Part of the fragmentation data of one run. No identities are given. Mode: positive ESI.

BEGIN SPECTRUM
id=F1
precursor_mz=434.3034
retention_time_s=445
mass	relative abundance
85.1046	109
98.9841	999
113.1365	80
116.9953	90
118.0959	163
166.0909	288
216.9760	74
235.2264	102
256.2469	83
271.2139	86
283.2748	90
317.2414	86
320.1752	93
329.6906	90
363.9317	77
389.3721	74
410.2414	74
415.3535	80
END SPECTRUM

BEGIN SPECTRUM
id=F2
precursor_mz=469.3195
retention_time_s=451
mass	relative abundance
89.0582	71
93.0669	87
122.1060	79
124.8669	104
133.0611	65
160.1269	96
212.8211	104
239.1497	71
252.8813	74
272.1927	79
319.2297	82
331.1740	82
421.3581	85
450.3862	71
466.3720	65
466.5288	120
467.3473	68
469.3163	999
END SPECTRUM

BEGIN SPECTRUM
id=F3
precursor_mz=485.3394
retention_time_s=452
mass	relative abundance
83.0841	100
101.0673	41
117.0928	68
140.1091	88
201.1658	73
324.8073	58
427.3408	56
427.7503	76
433.3176	63
440.3291	107
482.2664	41
483.1075	51
483.3557	44
485.3463	999
END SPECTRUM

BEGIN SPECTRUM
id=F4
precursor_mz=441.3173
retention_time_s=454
mass	relative abundance
104.0385	75
192.9086	61
202.1684	81
207.1433	98
210.1183	69
261.1348	81
295.2513	72
405.3450	64
406.3530	78
438.5056	87
439.2266	64
439.2430	75
439.2938	58
439.5125	69
441.3208	999
END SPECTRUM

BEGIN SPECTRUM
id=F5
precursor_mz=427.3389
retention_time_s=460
mass	relative abundance
135.1154	32
149.0974	35
159.1142	48
174.0573	35
184.8904	30
210.0409	45
239.1832	41
245.1331	52
245.1620	75
266.2456	45
307.1630	54
307.2110	40
336.3274	37
383.3403	49
385.7358	33
422.1273	62
425.1695	33
427.3425	999
END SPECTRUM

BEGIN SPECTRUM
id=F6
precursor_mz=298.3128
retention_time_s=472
mass	relative abundance
109.1012	97
194.1140	77
223.1607	83
225.9582	63
239.8674	57
256.2627	999
257.2676	140
258.2510	113
261.1864	70
298.3087	786
END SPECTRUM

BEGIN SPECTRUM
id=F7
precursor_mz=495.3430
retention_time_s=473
mass	relative abundance
98.9846	60
127.1513	90
133.0869	204
177.1066	101
190.8897	78
195.2148	70
301.7234	72
311.2596	66
311.2999	999
312.2857	78
327.2012	74
353.2414	74
405.2009	62
457.3613	58
465.4089	68
477.3948	58
493.3852	78
495.3427	86
END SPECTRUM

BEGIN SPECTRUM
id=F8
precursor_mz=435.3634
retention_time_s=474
mass	relative abundance
98.9846	999
116.9889	78
122.8515	70
123.1159	65
157.1303	78
167.0697	44
178.8769	95
181.9895	56
198.9933	65
253.0919	58
267.1236	95
267.1741	172
281.1089	53
357.2813	39
369.2322	51
433.2948	182
433.3413	49
433.3815	56
END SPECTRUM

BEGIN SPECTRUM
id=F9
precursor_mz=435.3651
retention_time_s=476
mass	relative abundance
98.9834	999
116.9907	214
151.0607	61
153.0665	68
157.1251	125
177.1700	70
194.9875	37
281.1057	48
293.1001	39
433.2900	42
433.3766	109
END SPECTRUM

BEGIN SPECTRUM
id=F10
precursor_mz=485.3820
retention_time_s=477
mass	relative abundance
125.1349	42
141.1646	72
173.1546	68
201.0558	60
228.1056	77
247.2537	68
285.2395	60
311.2987	68
333.1733	36
338.3566	64
411.3164	42
445.2095	45
482.3410	40
482.5299	38
483.3255	368
485.3774	999
END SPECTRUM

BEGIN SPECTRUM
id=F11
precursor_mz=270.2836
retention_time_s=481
mass	relative abundance
83.0864	939
98.9925	484
108.0047	878
138.0866	727
151.1118	908
223.1143	999
END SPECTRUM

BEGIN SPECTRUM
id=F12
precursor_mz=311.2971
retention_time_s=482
mass	relative abundance
85.1002	41
88.0746	30
139.1489	35
186.1933	33
207.1748	28
215.0439	33
254.1832	38
257.1929	39
268.3048	28
270.2762	25
306.3066	53
309.1205	36
311.2926	999
END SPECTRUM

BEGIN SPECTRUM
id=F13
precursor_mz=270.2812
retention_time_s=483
mass	relative abundance
77.0412	103
83.0853	158
205.9286	49
227.9525	66
233.1956	52
253.2134	63
267.7613	46
270.2821	999
END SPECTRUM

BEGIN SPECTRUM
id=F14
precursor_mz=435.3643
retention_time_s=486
mass	relative abundance
80.9768	44
89.0581	28
98.9832	999
99.0797	54
119.0795	35
198.9962	33
214.9455	53
229.0014	123
234.0038	35
257.2358	49
273.2137	59
323.8845	35
391.0545	38
392.1599	46
419.3730	56
433.2990	107
433.4216	41
435.3689	61
END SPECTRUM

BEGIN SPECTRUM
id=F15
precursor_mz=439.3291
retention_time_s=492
mass	relative abundance
87.0421	999
98.9857	785
133.0872	963
256.8963	571
361.1248	999
378.2987	856
379.2096	642
381.1628	785
398.9965	928
437.1864	749
END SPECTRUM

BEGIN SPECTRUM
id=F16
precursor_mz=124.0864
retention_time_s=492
mass	relative abundance
83.0620	114
124.0871	999
END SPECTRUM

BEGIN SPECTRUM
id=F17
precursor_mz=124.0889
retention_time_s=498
mass	relative abundance
81.0673	55
83.0600	129
124.0875	999
END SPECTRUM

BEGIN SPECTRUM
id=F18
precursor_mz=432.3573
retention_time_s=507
mass	relative abundance
98.9831	999
107.0866	58
113.1302	56
116.9990	56
151.0778	50
180.9807	52
191.1067	209
192.1100	50
197.0129	48
203.1079	50
211.9921	65
229.0087	90
247.0115	113
267.2159	48
281.3409	71
325.3154	73
430.2933	54
432.3617	90
END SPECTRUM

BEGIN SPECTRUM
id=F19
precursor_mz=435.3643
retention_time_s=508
mass	relative abundance
85.1022	32
98.9844	999
116.9958	151
179.0123	24
198.9710	42
199.9879	24
210.9895	22
229.0098	84
230.0047	31
231.9973	31
247.0240	46
249.8412	22
265.0720	22
267.1089	26
282.2377	23
292.2248	44
303.8013	25
433.3043	84
END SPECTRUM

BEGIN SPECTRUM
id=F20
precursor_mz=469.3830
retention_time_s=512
mass	relative abundance
90.0640	52
111.1180	54
207.8643	40
242.2867	59
271.1330	78
275.1972	43
310.3098	38
322.9778	36
347.2357	52
364.9373	59
451.0610	35
466.5337	296
467.2417	52
467.3150	35
467.3608	38
467.4054	38
467.5356	310
469.3847	999
END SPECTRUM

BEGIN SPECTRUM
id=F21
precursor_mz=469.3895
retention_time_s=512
mass	relative abundance
230.1592	38
249.1183	55
299.0710	36
309.1883	53
316.1531	51
323.2801	38
328.2670	41
380.3159	62
385.2235	60
449.4091	43
449.7622	62
451.3443	60
466.4740	50
466.5323	259
467.3826	39
467.5356	369
467.8112	38
469.3878	999
END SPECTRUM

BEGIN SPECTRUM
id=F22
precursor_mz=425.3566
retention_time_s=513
mass	relative abundance
87.0424	86
109.1002	105
145.0851	98
203.1328	108
261.2279	55
297.0784	145
349.3468	58
363.3610	49
379.2592	74
379.3097	49
384.7484	49
395.4383	71
414.3120	68
423.3674	58
425.3623	999
END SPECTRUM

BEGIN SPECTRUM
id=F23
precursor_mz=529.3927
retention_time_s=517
mass	relative abundance
115.0720	115
117.0905	999
118.0919	146
135.1033	81
137.1095	70
146.1113	188
175.1333	618
203.1283	84
233.1745	278
234.1803	118
274.1916	109
285.1853	107
289.2918	81
347.2543	76
367.2733	70
509.4182	79
527.3370	79
527.3902	177
END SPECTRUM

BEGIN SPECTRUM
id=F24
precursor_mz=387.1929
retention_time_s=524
mass	relative abundance
127.1011	267
129.1075	233
137.1293	353
151.1472	233
174.1133	207
175.1277	310
265.2125	164
292.9824	181
338.3470	138
339.3474	172
340.3479	215
341.1917	379
385.1856	250
385.2524	999
385.2929	189
END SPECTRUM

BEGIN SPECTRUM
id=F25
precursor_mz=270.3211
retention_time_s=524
mass	relative abundance
105.0693	732
156.0117	999
161.0678	799
183.1188	666
230.1499	699
END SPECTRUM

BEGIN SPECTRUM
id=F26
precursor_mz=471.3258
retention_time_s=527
mass	relative abundance
123.0707	63
143.0990	58
152.1441	66
165.0935	49
196.9960	60
203.1264	63
214.0104	63
233.1575	63
270.2344	81
281.0971	69
293.1276	63
311.8103	101
404.7486	78
419.1882	58
468.3179	89
468.5355	63
469.3042	55
471.3267	999
END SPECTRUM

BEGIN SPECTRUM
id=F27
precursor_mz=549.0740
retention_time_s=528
mass	relative abundance
99.0801	113
101.0972	53
117.0914	999
118.0951	59
135.1073	53
136.1739	57
137.1057	172
173.1362	51
175.1341	360
193.1391	50
204.1511	119
233.1754	316
291.2173	122
299.3064	60
307.1892	54
349.2654	90
546.5001	65
547.3462	50
END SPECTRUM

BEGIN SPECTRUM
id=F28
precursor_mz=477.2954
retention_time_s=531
mass	relative abundance
80.9726	68
98.9832	999
169.0345	43
184.0411	47
221.1089	50
253.0455	163
267.1709	133
268.1818	62
309.0810	88
309.1063	106
363.1095	47
363.1679	42
365.1667	189
421.2320	137
435.3591	96
436.3702	91
475.3089	60
475.3860	57
END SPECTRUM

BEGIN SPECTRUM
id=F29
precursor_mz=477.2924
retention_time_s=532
mass	relative abundance
85.0982	24
98.9839	999
99.1157	31
116.9928	88
196.1167	27
207.0566	34
207.1210	26
253.0462	105
267.1689	107
268.1786	26
271.0500	24
281.0929	27
309.0969	60
365.1693	47
421.2072	31
435.3595	83
436.3615	71
474.3270	25
END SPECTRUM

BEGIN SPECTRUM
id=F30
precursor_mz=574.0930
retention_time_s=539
mass	relative abundance
81.0302	256
115.0716	115
117.0895	687
140.0740	139
146.1141	130
175.1325	999
181.1383	121
186.1251	253
195.1522	153
215.1463	333
231.1584	133
233.1747	121
273.1810	171
309.2249	153
313.1942	112
349.2617	130
570.7227	118
571.4112	147
END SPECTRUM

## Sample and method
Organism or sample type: Homo sapiens
Instrument: maXis impact HD
Study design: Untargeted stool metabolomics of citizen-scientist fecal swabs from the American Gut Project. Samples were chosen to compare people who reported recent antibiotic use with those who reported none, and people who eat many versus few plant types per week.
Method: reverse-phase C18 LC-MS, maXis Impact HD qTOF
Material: stool (fecal swab)
Extract: 90% ethanol-water
Title: American Gut Phase 1 - Metabolomics
